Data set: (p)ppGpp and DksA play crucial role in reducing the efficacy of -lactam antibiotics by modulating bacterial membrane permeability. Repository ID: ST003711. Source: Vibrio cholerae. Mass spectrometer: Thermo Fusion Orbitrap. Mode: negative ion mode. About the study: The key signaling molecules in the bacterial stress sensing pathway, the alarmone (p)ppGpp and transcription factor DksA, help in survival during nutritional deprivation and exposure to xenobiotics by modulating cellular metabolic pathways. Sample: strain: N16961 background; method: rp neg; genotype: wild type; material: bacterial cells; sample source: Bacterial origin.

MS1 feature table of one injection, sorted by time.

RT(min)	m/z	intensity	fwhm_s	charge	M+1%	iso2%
1.20	363.048	1.5e4	11	-	-	-
1.20	476.014	1.4e4	16	-	-	-
1.20	257.043	1.3e4	9	-	-	-
1.20	493.987	1.2e4	12	-	-	-
1.20	731.096	1.1e4	9	-	-	-
1.20	284.062	7.5e3	7	-	-	-
1.20	540.961	7.3e3	16	-	-	-
1.20	746.031	6.9e3	9	-	-	-
1.20	436.026	6.9e3	7	-	-	-
1.20	490.817	6.6e3	55	-	-	-
1.20	346.117	6.4e3	11	-	-	-
1.20	486.984	6.1e3	14	-	-	-
1.20	480.950	5.7e3	11	-	-	-
1.20	502.931	3.6e3	9	-	-	-
1.23	90.993	1.7e4	39	-	-	-
1.23	221.067	1.4e4	9	-	-	-
1.23	472.002	8.4e3	12	-	-	-
1.23	248.922	7.5e3	50	-	-	-
1.23	462.025	7.1e3	16	-	-	-
1.23	149.045	4.3e3	7	-	-	-
1.23	449.977	3.4e3	9	-	-	-
1.23	92.928	3.3e3	14	-	-	-
1.26	188.949	3.1e4	9	-	-	-
1.26	431.034	3.0e4	16	-	-	-
1.26	458.070	3.0e4	9	-	-	-
1.26	146.983	3.0e4	9	-	-	-
1.26	215.886	2.7e4	7	-	-	-
1.26	218.982	2.4e4	7	-	-	-
1.26	223.918	1.9e4	9	-	-	-
1.26	189.957	1.3e4	11	-	-	-
1.26	171.947	1.1e4	7	-	-	-
1.26	148.980	1.1e4	7	-	-	-
1.26	194.989	6.7e3	51	-	-	-
1.26	499.021	5.2e3	12	-	-	-
1.26	410.028	4.6e3	14	-	-	-
1.26	504.013	4.5e3	11	-	-	-
1.26	71.014	3.5e3	9	-	-	-
1.26	485.974	3.2e3	11	-	-	-
1.29	204.993	1.9e4	9	-	-	-
1.29	283.929	1.6e4	9	-	-	-
